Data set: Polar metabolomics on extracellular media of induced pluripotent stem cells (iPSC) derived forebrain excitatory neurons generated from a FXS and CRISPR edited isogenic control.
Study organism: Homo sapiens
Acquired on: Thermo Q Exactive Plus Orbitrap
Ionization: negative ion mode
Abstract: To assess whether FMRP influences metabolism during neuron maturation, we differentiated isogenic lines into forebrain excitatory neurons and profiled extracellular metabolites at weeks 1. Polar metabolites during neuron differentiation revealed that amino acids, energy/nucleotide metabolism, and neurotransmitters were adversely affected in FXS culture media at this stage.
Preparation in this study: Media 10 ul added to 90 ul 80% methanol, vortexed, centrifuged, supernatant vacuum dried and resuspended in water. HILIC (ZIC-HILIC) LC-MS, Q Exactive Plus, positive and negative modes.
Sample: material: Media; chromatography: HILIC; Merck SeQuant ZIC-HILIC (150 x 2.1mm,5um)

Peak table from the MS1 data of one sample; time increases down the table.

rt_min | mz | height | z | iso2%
14.57 | 190.062 | 6.3e4 | - | -
14.57 | 218.104 | 4.5e4 | - | -
14.57 | 188.094 | 4.5e4 | - | -
14.57 | 144.019 | 4.3e4 | - | -
14.57 | 178.073 | 4.3e4 | - | -
14.57 | 174.041 | 4.0e4 | - | -
14.57 | 187.073 | 3.9e4 | - | -
14.57 | 160.070 | 3.6e4 | - | -
14.57 | 123.901 | 3.6e4 | - | -
14.57 | 197.057 | 3.4e4 | - | -
14.57 | 164.939 | 3.3e4 | - | -
14.59 | 137.046 | 6.8e4 | - | -
14.59 | 126.030 | 5.4e4 | - | -
14.59 | 182.056 | 4.9e4 | - | -
14.59 | 135.038 | 4.2e4 | - | -
14.64 | 80.964 | 3.0e5 | - | -
14.66 | 116.923 | 4.3e4 | - | -
14.69 | 117.020 | 9.3e4 | - | -
14.69 | 152.926 | 3.4e4 | - | -
14.71 | 136.949 | 3.6e4 | - | -
14.71 | 76.990 | 3.5e4 | - | -
14.71 | 122.071 | 3.5e4 | - | -
14.74 | 188.954 | 4.7e4 | - | -
14.74 | 158.943 | 3.6e4 | - | -
14.74 | 164.939 | 3.3e4 | - | -
14.76 | 116.924 | 3.5e4 | - | -
14.76 | 156.066 | 3.3e4 | - | -
14.76 | 105.935 | 3.2e4 | - | -
14.78 | 117.019 | 7.5e4 | - | -
14.81 | 74.992 | 1.4e5 | - | -
14.81 | 116.923 | 4.0e4 | - | -
14.83 | 117.019 | 1.1e5 | - | -
14.83 | 168.041 | 3.3e4 | - | -
14.86 | 126.935 | 2.8e5 | - | -
14.86 | 94.040 | 4.5e4 | - | -
14.86 | 141.030 | 3.5e4 | - | -
14.86 | 218.104 | 3.4e4 | - | -
14.86 | 186.067 | 3.4e4 | - | -
14.86 | 215.068 | 3.2e4 | - | -
14.91 | 192.919 | 3.9e4 | - | -
14.98 | 117.020 | 1.1e5 | - | -
14.98 | 207.088 | 5.3e4 | - | -
15.00 | 215.093 | 4.6e4 | - | -
15.00 | 213.186 | 3.9e4 | - | -
15.00 | 158.054 | 3.8e4 | - | -
15.00 | 108.032 | 3.2e4 | - | -
15.03 | 95.060 | 3.5e4 | - | -
15.10 | 160.892 | 3.7e4 | - | -
15.10 | 116.931 | 3.6e4 | - | -
15.12 | 71.013 | 3.6e4 | - | -
15.15 | 126.935 | 3.2e5 | - | -
15.17 | 121.028 | 2.0e5 | - | -
15.17 | 143.035 | 8.5e4 | - | -
15.17 | 94.040 | 5.4e4 | - | -
15.17 | 76.003 | 5.0e4 | - | -
15.17 | 159.893 | 4.2e4 | - | -
15.17 | 186.067 | 3.9e4 | - | -
15.17 | 182.056 | 3.8e4 | - | -
15.17 | 178.073 | 3.7e4 | - | -
15.20 | 172.070 | 4.3e4 | - | -
15.24 | 119.024 | 3.3e5 | - | -
15.24 | 173.046 | 2.9e5 | - | -
15.24 | 146.035 | 2.8e5 | - | -
15.24 | 133.040 | 2.6e5 | - | -
15.24 | 116.024 | 2.4e5 | - | -
15.24 | 94.003 | 2.0e5 | - | -
15.24 | 117.019 | 1.9e5 | - | -
15.24 | 150.030 | 1.7e5 | - | -
15.24 | 74.992 | 1.6e5 | - | -
15.24 | 191.057 | 1.6e5 | - | -
15.24 | 228.089 | 1.6e5 | - | -
15.24 | 205.073 | 1.4e5 | - | -
15.24 | 159.030 | 1.3e5 | - | -
15.24 | 174.078 | 1.3e5 | - | -
15.24 | 147.030 | 1.3e5 | - | -
15.24 | 225.089 | 1.2e5 | - | -
15.24 | 89.013 | 1.2e5 | - | -
15.24 | 203.057 | 1.1e5 | - | -
15.24 | 241.084 | 1.1e5 | - | -
15.24 | 155.035 | 1.0e5 | - | -
15.24 | 96.055 | 9.7e4 | - | -
15.24 | 149.035 | 9.4e4 | - | -
15.24 | 229.084 | 9.3e4 | - | -
15.24 | 176.057 | 9.1e4 | - | -
15.24 | 185.046 | 8.9e4 | - | -
15.24 | 226.073 | 8.6e4 | - | -
15.24 | 217.073 | 8.1e4 | - | -
15.24 | 212.057 | 7.8e4 | - | -
15.24 | 104.024 | 7.7e4 | - | -
15.24 | 243.100 | 7.5e4 | - | -
15.24 | 182.046 | 7.4e4 | - | -
15.24 | 230.068 | 7.2e4 | - | -
15.24 | 180.077 | 7.1e4 | - | -
15.24 | 242.105 | 7.0e4 | - | -
15.24 | 244.084 | 6.8e4 | - | -
15.24 | 144.019 | 6.8e4 | - | -
15.24 | 149.054 | 6.6e4 | - | -
15.24 | 218.068 | 6.5e4 | - | -
15.24 | 123.030 | 6.3e4 | - | -
15.24 | 189.041 | 6.1e4 | - | -
